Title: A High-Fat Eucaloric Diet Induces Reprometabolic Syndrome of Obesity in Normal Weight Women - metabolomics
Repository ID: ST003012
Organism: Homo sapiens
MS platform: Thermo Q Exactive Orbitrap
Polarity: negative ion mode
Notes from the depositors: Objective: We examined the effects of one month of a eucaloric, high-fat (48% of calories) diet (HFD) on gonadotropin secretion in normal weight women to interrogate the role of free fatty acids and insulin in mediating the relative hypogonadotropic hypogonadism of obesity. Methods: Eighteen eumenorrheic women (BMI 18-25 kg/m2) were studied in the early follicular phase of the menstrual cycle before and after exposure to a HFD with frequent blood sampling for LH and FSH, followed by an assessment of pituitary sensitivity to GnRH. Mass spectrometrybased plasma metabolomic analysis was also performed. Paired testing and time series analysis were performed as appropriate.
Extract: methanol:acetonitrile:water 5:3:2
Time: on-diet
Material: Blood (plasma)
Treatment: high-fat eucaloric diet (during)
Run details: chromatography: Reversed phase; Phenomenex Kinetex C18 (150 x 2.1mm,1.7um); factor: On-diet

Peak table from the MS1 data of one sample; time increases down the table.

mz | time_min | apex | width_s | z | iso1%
392.310 | 2.21 | 5.2e4 | 2 | - | -
195.138 | 2.21 | 2.9e5 | 2 | - | -
411.385 | 2.22 | 9.6e4 | 6 | - | -
257.212 | 2.22 | 7.2e4 | 4 | - | -
377.255 | 2.22 | 6.5e4 | 9 | - | -
257.176 | 2.22 | 2.4e5 | 2 | - | -
177.041 | 2.22 | 5.8e4 | 4 | - | -
749.533 | 2.23 | 9.4e4 | 15 | - | -
593.374 | 2.23 | 6.2e4 | 3 | - | -
838.540 | 2.23 | 1.1e5 | 16 | - | -
315.254 | 2.23 | 9.7e4 | 3 | - | -
437.291 | 2.23 | 9.6e4 | 2 | - | -
236.094 | 2.23 | 8.2e4 | 2 | - | -
197.058 | 2.23 | 7.5e4 | 1 | - | -
185.046 | 2.23 | 6.2e4 | 1 | - | -
244.120 | 2.23 | 5.9e4 | 1 | - | -
231.089 | 2.23 | 5.7e4 | 3 | - | -
267.112 | 2.23 | 4.9e4 | 2 | - | -
405.305 | 2.24 | 1.5e5 | 19 | - | -
453.323 | 2.24 | 1.1e5 | 3 | - | -
85.173 | 2.24 | 5.2e4 | 12 | - | -
698.514 | 2.24 | 4.7e4 | 3 | - | -
306.201 | 2.25 | 1.8e5 | 15 | - | -
390.278 | 2.25 | 1.4e5 | 19 | - | -
492.282 | 2.25 | 6.6e4 | 2 | - | -
123.030 | 2.25 | 6.1e4 | 3 | - | -
507.191 | 2.25 | 5.7e4 | 3 | - | -
750.545 | 2.25 | 8.9e4 | 23 | - | -
135.038 | 2.25 | 6.1e4 | 6 | - | -
84.725 | 2.25 | 5.2e4 | 12 | - | -
768.547 | 2.26 | 1.6e5 | 26 | - | -
449.295 | 2.26 | 1.1e5 | 10 | - | -
532.251 | 2.26 | 5.8e4 | 11 | - | -
514.241 | 2.26 | 5.2e4 | 3 | - | -
255.197 | 2.26 | 1.6e5 | 9 | - | -
367.215 | 2.26 | 1.3e5 | 16 | - | -
215.010 | 2.26 | 1.0e5 | 28 | - | -
688.582 | 2.26 | 5.4e4 | 2 | - | -
403.289 | 2.27 | 3.0e5 | 18 | - | -
341.174 | 2.27 | 1.6e5 | 9 | - | -
426.188 | 2.27 | 1.5e5 | 17 | - | -
243.197 | 2.28 | 2.2e5 | 5 | - | -
392.309 | 2.28 | 9.0e4 | 4 | - | -
353.209 | 2.28 | 1.5e5 | 14 | - | -
342.265 | 2.28 | 1.1e5 | 3 | - | -
307.194 | 2.28 | 9.9e4 | 14 | - | -
343.268 | 2.28 | 9.8e4 | 14 | - | -
229.121 | 2.29 | 2.9e5 | 17 | - | -
163.098 | 2.29 | 2.6e5 | 13 | - | -
176.082 | 2.29 | 2.4e5 | 31 | - | -
190.109 | 2.29 | 2.2e5 | 24 | - | -
215.094 | 2.29 | 2.1e5 | 10 | - | -
160.087 | 2.29 | 2.1e5 | 17 | - | -
148.087 | 2.29 | 1.8e5 | 9 | - | -
238.110 | 2.29 | 1.8e5 | 29 | - | -
228.125 | 2.29 | 1.5e5 | 17 | - | -
168.077 | 2.29 | 9.1e4 | 9 | - | -
234.100 | 2.29 | 9.0e4 | 2 | - | -
164.057 | 2.29 | 8.7e4 | 2 | - | -
320.138 | 2.29 | 8.2e4 | 4 | - | -
212.069 | 2.29 | 7.0e4 | 2 | - | -
125.071 | 2.29 | 6.7e4 | 4 | - | -
112.050 | 2.29 | 2.6e5 | 16 | - | -
126.066 | 2.29 | 9.8e4 | 4 | - | -
84.019 | 2.29 | 9.2e4 | 8 | - | -
149.071 | 2.29 | 8.6e4 | 7 | - | -
159.938 | 2.29 | 7.7e4 | 2 | - | -
155.045 | 2.29 | 6.6e4 | 7 | - | -
233.155 | 2.30 | 2.8e5 | 2 | - | -
197.154 | 2.30 | 2.1e5 | 4 | - | -
179.093 | 2.31 | 2.5e5 | 23 | - | -
127.050 | 2.31 | 2.0e5 | 36 | - | -
213.097 | 2.31 | 1.5e5 | 30 | - | -
217.109 | 2.31 | 1.1e5 | 17 | - | -
273.111 | 2.31 | 1.1e5 | 2 | - | -
107.060 | 2.31 | 1.0e5 | 4 | - | -
308.127 | 2.31 | 8.9e4 | 2 | - | -
334.154 | 2.31 | 8.8e4 | 3 | - | -
253.096 | 2.31 | 7.8e4 | 2 | - | -
123.038 | 2.31 | 7.8e4 | 1 | - | -
178.109 | 2.31 | 6.9e4 | 3 | - | -
230.068 | 2.31 | 6.2e4 | 3 | - | -
174.066 | 2.31 | 3.2e5 | 29 | - | -
313.239 | 2.31 | 1.4e5 | 4 | - | -
167.037 | 2.31 | 1.1e5 | 3 | - | -
216.125 | 2.31 | 1.1e5 | 10 | - | -
206.104 | 2.31 | 1.1e5 | 10 | - | -
136.087 | 2.31 | 1.0e5 | 6 | - | -
304.132 | 2.31 | 9.6e4 | 3 | - | -
535.275 | 2.31 | 7.4e4 | 11 | - | -
231.136 | 2.31 | 6.9e4 | 2 | - | -
467.233 | 2.32 | 2.8e5 | 26 | - | -
166.040 | 2.32 | 2.5e5 | 2 | - | -
611.383 | 2.32 | 8.8e4 | 6 | - | -
227.094 | 2.32 | 8.3e4 | 3 | - | -
331.143 | 2.32 | 8.1e4 | 3 | - | -
112.039 | 2.33 | 5.9e4 | 2 | - | -
131.060 | 2.34 | 2.7e5 | 22 | - | -
265.121 | 2.34 | 2.1e5 | 18 | - | -
151.070 | 2.34 | 1.5e5 | 32 | - | -
221.104 | 2.34 | 1.0e5 | 15 | - | -
199.098 | 2.34 | 2.6e5 | 25 | - | -
152.082 | 2.34 | 2.2e5 | 9 | - | -
223.170 | 2.34 | 2.1e5 | 2 | - | -
295.143 | 2.34 | 1.7e5 | 16 | - | -
217.084 | 2.34 | 1.7e5 | 23 | - | -
256.132 | 2.34 | 1.6e5 | 26 | - | -
207.088 | 2.34 | 1.6e5 | 16 | - | -
147.074 | 2.34 | 1.5e5 | 29 | - | -
175.081 | 2.34 | 1.4e5 | 3 | - | -
296.127 | 2.34 | 1.3e5 | 11 | - | -
220.084 | 2.34 | 1.3e5 | 12 | - | -
172.087 | 2.34 | 1.3e5 | 22 | - | -
255.136 | 2.34 | 1.3e5 | 29 | - | -
164.093 | 2.34 | 1.3e5 | 14 | - | -
218.068 | 2.34 | 1.3e5 | 9 | - | -
244.120 | 2.34 | 1.2e5 | 14 | - | -
294.148 | 2.34 | 1.2e5 | 5 | - | -
186.067 | 2.34 | 1.2e5 | 21 | - | -
271.132 | 2.34 | 1.2e5 | 8 | - | -
243.136 | 2.34 | 1.1e5 | 5 | - | -
188.082 | 2.34 | 1.1e5 | 24 | - | -
321.158 | 2.34 | 1.0e5 | 5 | - | -
346.154 | 2.34 | 9.2e4 | 7 | - | -
110.023 | 2.34 | 9.1e4 | 8 | - | -
127.014 | 2.34 | 8.6e4 | 9 | - | -
303.112 | 2.34 | 8.2e4 | 5 | - | -
256.236 | 2.35 | 9.5e4 | 19 | - | -
404.292 | 2.35 | 8.6e4 | 13 | - | -
283.228 | 2.35 | 8.3e4 | 3 | - | -
184.915 | 2.35 | 7.9e4 | 3 | - | -
534.355 | 2.35 | 7.5e4 | 4 | - | -
284.127 | 2.35 | 1.5e5 | 31 | - | -
205.159 | 2.35 | 1.4e5 | 1 | - | -
282.148 | 2.35 | 1.1e5 | 11 | - | -
267.137 | 2.35 | 1.1e5 | 6 | - | -
468.235 | 2.35 | 1.0e5 | 16 | - | -
190.081 | 2.35 | 9.4e4 | 6 | - | -
283.132 | 2.35 | 8.3e4 | 3 | - | -
793.551 | 2.35 | 7.5e4 | 5 | - | -
326.188 | 2.35 | 7.4e4 | 5 | - | -
535.274 | 2.36 | 9.6e4 | 14 | - | -
158.975 | 2.37 | 8.6e4 | 2 | - | -
389.257 | 2.37 | 8.0e4 | 4 | - | -
295.228 | 2.37 | 1.1e5 | 13 | - | -
180.033 | 2.37 | 8.0e4 | 3 | - | -
201.097 | 2.38 | 1.8e5 | 32 | - | -
72.992 | 2.38 | 1.1e5 | 5 | - | -
125.071 | 2.38 | 8.6e4 | 7 | - | -
117.027 | 2.38 | 7.2e4 | 6 | - | -
119.035 | 2.38 | 2.9e5 | 8 | - | -
211.170 | 2.38 | 1.8e5 | 2 | - | -
281.249 | 2.38 | 9.1e4 | 4 | - | -
84.019 | 2.38 | 9.1e4 | 4 | - | -
143.107 | 2.38 | 7.4e4 | 1 | - | -
189.041 | 2.39 | 6.0e4 | 3 | - | -
779.518 | 2.39 | 1.9e5 | 13 | - | -
521.259 | 2.39 | 1.7e5 | 25 | - | -
514.240 | 2.39 | 6.4e4 | 3 | - | -
470.287 | 2.40 | 1.4e5 | 21 | - | -
260.116 | 2.40 | 9.4e4 | 2 | - | -
409.262 | 2.40 | 8.4e4 | 6 | - | -
242.105 | 2.41 | 2.4e5 | 21 | - | -
249.089 | 2.41 | 2.4e5 | 15 | - | -
137.082 | 2.41 | 2.3e5 | 22 | - | -
217.120 | 2.41 | 1.9e5 | 15 | - | -
240.089 | 2.41 | 1.7e5 | 9 | - | -
263.105 | 2.41 | 1.7e5 | 17 | - | -
531.249 | 2.41 | 1.6e5 | 27 | - | -
267.100 | 2.41 | 1.6e5 | 10 | - | -
294.111 | 2.41 | 1.4e5 | 12 | - | -
137.054 | 2.41 | 1.4e5 | 57 | - | -
303.112 | 2.41 | 1.3e5 | 1 | - | -
334.154 | 2.41 | 1.3e5 | 4 | - | -
294.148 | 2.41 | 1.3e5 | 14 | - | -
267.137 | 2.41 | 1.1e5 | 8 | - | -
318.123 | 2.41 | 1.0e5 | 2 | - | -
309.122 | 2.41 | 1.0e5 | 24 | - | -
168.077 | 2.41 | 8.7e4 | 6 | - | -
100.003 | 2.41 | 8.2e4 | 3 | - | -
106.010 | 2.41 | 8.1e4 | 2 | - | -
255.100 | 2.41 | 3.2e5 | 23 | - | -
257.116 | 2.41 | 2.9e5 | 29 | - | -
129.045 | 2.41 | 2.6e5 | 18 | - | -
268.132 | 2.41 | 2.5e5 | 24 | - | -
139.050 | 2.41 | 2.2e5 | 29 | - | -
299.259 | 2.41 | 2.2e5 | 5 | - | -
307.143 | 2.41 | 2.1e5 | 9 | - | -
193.073 | 2.41 | 2.0e5 | 23 | - | -
151.050 | 2.41 | 2.0e5 | 52 | - | -
281.127 | 2.41 | 2.0e5 | 19 | - | -
257.212 | 2.41 | 1.9e5 | 7 | - | -
213.078 | 2.41 | 1.8e5 | 18 | - | -
269.116 | 2.41 | 1.8e5 | 29 | - | -
236.094 | 2.41 | 1.7e5 | 15 | - | -
319.143 | 2.41 | 1.7e5 | 17 | - | -
203.105 | 2.41 | 1.6e5 | 18 | - | -
190.062 | 2.41 | 1.6e5 | 15 | - | -
270.111 | 2.41 | 1.6e5 | 16 | - | -
203.057 | 2.41 | 1.6e5 | 48 | - | -
